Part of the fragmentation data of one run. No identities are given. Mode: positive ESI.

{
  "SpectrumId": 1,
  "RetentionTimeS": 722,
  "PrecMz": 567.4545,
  "peak_list": {"140.1097": 18.1,"172.0819": 12.4,"282.2758": 8.0,"350.3777": 25.0,"374.3766": 14.0,"391.3341": 10.7,"391.4398": 7.7,"408.3641": 100.0,"409.3704": 45.0,"411.3590": 8.3,"418.4408": 11.8,"464.4431": 22.5,"521.4426": 12.8,"567.4525": 60.0}
}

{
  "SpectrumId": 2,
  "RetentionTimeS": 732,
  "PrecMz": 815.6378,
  "peak_list": {"146.9838": 13.2,"184.0744": 100.0,"185.0796": 5.1,"628.5318": 5.7,"755.5048": 3.7,"756.5105": 3.2,"811.5981": 5.0,"812.5991": 10.3,"813.6190": 7.6}
}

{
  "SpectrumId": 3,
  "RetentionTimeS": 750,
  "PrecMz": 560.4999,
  "peak_list": {"149.1350": 3.0,"177.1350": 1.9,"254.1491": 2.1,"264.2664": 2.0,"293.2567": 2.4,"321.2735": 1.7,"429.1899": 1.7,"431.3835": 3.2,"460.3566": 1.7,"467.3145": 1.7,"554.2863": 1.9,"560.5010": 100.0}
}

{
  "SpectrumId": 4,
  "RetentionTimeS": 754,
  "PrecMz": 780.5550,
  "peak_list": {"146.9830": 46.7,"184.0742": 100.0,"361.2694": 17.9,"362.2737": 10.6,"387.2910": 12.3,"441.2372": 10.2,"597.4854": 19.3,"598.4917": 10.1,"599.4999": 31.4,"721.4774": 23.4,"722.4794": 15.1,"723.4896": 27.6,"723.5474": 11.5,"780.5486": 57.7}
}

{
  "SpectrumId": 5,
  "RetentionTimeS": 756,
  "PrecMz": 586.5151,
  "peak_list": {"121.1002": 3.8,"123.0463": 3.4,"151.1537": 4.4,"165.0928": 6.6,"175.0140": 3.0,"181.0831": 4.1,"193.1268": 4.2,"223.0926": 3.2,"264.2715": 9.6,"265.2682": 4.1,"309.1554": 3.8,"569.4588": 3.4,"584.4994": 3.3,"586.5145": 100.0}
}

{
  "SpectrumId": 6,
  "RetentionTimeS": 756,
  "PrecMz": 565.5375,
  "peak_list": {"252.2702": 11.3,"264.2677": 100.0,"265.2708": 20.4,"266.2760": 3.4,"282.2750": 15.9,"283.2808": 3.5,"546.5178": 5.3}
}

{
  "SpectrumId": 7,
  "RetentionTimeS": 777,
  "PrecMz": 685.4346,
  "peak_list": {"81.0720": 2.8,"181.0792": 2.2,"237.0941": 4.0,"256.1481": 1.9,"325.1280": 2.7,"383.1393": 3.5,"491.3353": 2.2,"497.2946": 2.5,"501.3430": 1.9,"592.5851": 1.9,"597.3146": 2.7,"609.4021": 2.1,"665.4413": 2.4,"685.4330": 100.0}
}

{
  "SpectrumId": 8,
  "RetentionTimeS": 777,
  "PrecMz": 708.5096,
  "peak_list": {"184.0742": 100.0,"271.2057": 5.9,"495.2669": 17.6,"496.2638": 17.1,"551.3268": 48.9,"552.3314": 19.7,"553.3322": 7.3,"563.5469": 11.0,"607.3925": 51.7,"608.3846": 20.8,"663.4501": 35.5,"664.4521": 11.6,"665.4705": 7.0,"706.5728": 11.5}
}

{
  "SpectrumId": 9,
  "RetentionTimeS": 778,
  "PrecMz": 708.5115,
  "peak_list": {"184.0727": 46.5,"185.0757": 7.0,"439.2090": 10.2,"495.2650": 47.8,"496.2666": 26.7,"551.3248": 99.6,"552.3320": 37.6,"553.3315": 10.4,"607.3884": 89.3,"608.3870": 50.0,"609.3998": 6.9,"663.4538": 100.0,"664.4545": 35.5,"665.4564": 17.9}
}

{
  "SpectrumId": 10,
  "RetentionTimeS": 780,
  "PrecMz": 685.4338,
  "peak_list": {"495.2660": 0.9,"496.2705": 1.4,"497.2752": 0.9,"498.2693": 0.7,"551.3290": 0.9,"552.3322": 1.3,"553.3334": 2.3,"554.3265": 0.5,"608.3929": 1.1,"609.3975": 2.2,"664.4591": 0.6,"665.4653": 1.2,"666.4554": 0.6,"685.4339": 100.0}
}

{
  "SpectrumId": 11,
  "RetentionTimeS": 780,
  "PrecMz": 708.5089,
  "peak_list": {"184.0756": 17.8,"439.2114": 5.4,"495.2614": 41.6,"496.2680": 14.0,"551.3260": 87.2,"552.3292": 37.3,"553.3440": 3.5,"607.3891": 100.0,"608.3922": 33.3,"609.3950": 7.1,"663.4526": 71.3,"664.4529": 35.6,"665.4601": 7.4,"708.5074": 3.6}
}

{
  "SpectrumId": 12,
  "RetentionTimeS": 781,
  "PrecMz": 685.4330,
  "peak_list": {"440.2073": 0.5,"496.2688": 1.7,"497.2687": 1.4,"551.3275": 0.5,"552.3312": 1.9,"553.3344": 1.8,"608.3914": 1.2,"609.3961": 1.2,"665.4605": 1.3,"685.4334": 100.0}
}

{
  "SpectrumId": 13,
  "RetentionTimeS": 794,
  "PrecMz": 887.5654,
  "peak_list": {"184.0733": 30.6,"283.0179": 100.0,"284.0219": 9.2,"340.2921": 8.0,"341.3014": 28.6,"603.5308": 11.0,"605.5400": 13.2,"625.5090": 8.0,"627.5327": 79.6,"628.5366": 35.7,"629.5479": 29.2,"630.5537": 7.9,"885.5508": 22.0,"887.5616": 18.8}
}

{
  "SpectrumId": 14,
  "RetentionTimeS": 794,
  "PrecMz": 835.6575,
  "peak_list": {"146.9845": 9.6,"184.0731": 100.0,"185.0771": 7.9,"207.9973": 10.5,"361.2708": 23.0,"363.2845": 6.6,"652.5961": 11.9,"747.4880": 13.6,"748.4996": 10.3,"774.5615": 7.4,"776.5934": 15.4,"777.5939": 8.7,"778.6066": 6.6,"835.6563": 20.1}
}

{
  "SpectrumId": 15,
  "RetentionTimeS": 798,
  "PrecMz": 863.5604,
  "peak_list": {"86.0999": 9.8,"184.0725": 34.8,"268.0064": 13.7,"283.0173": 22.7,"387.3151": 11.2,"474.3609": 11.8,"601.5172": 16.2,"602.5177": 15.6,"603.5331": 100.0,"604.5345": 56.0,"605.5478": 75.1,"606.5475": 33.1,"796.5277": 16.0,"863.5688": 10.6}
}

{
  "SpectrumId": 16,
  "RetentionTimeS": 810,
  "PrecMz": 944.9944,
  "peak_list": {"234.9380": 23.5,"298.1961": 23.9,"359.1618": 38.8,"361.1798": 32.5,"370.9941": 22.4,"407.0119": 26.9,"448.9198": 22.6,"486.8216": 29.6,"493.1992": 22.4,"601.5089": 29.8,"715.7772": 31.4,"719.0734": 21.9,"886.8514": 21.9,"944.9902": 100.0}
}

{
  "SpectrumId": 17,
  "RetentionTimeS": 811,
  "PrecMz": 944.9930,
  "peak_list": {"237.0328": 23.9,"249.1567": 22.9,"355.9340": 23.6,"359.1698": 100.0,"360.1696": 29.4,"371.0013": 28.4,"470.3509": 27.9,"495.1569": 28.9,"496.1600": 44.5,"589.3577": 28.6,"627.5233": 32.8,"744.7438": 23.6,"814.4935": 33.1,"825.5802": 25.6}
}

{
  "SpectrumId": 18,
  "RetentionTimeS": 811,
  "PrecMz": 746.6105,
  "peak_list": {"88.0458": 8.8,"159.1100": 7.4,"181.0895": 7.8,"184.0725": 100.0,"246.1239": 7.4,"264.2653": 8.2,"492.2167": 7.8,"542.2227": 8.7,"603.5312": 10.5,"604.5561": 8.7,"605.5476": 9.2,"668.8541": 7.5,"717.8751": 7.6,"743.3981": 10.5}
}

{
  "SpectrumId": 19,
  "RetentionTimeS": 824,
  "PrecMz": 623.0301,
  "peak_list": {"168.0057": 30.0,"223.0394": 32.7,"273.9818": 35.7,"331.9504": 41.8,"354.9362": 30.0,"393.9743": 46.5,"396.9652": 38.1,"460.8962": 44.4,"477.9973": 35.4,"511.0557": 33.3,"540.0061": 100.0,"541.0142": 41.8,"596.3039": 34.3,"623.0318": 72.7}
}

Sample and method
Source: Homo sapiens
Instrument: maXis
Run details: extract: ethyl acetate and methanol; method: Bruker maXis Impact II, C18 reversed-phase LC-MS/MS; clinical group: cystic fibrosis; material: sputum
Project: Longitudinal CF Sputum Samples
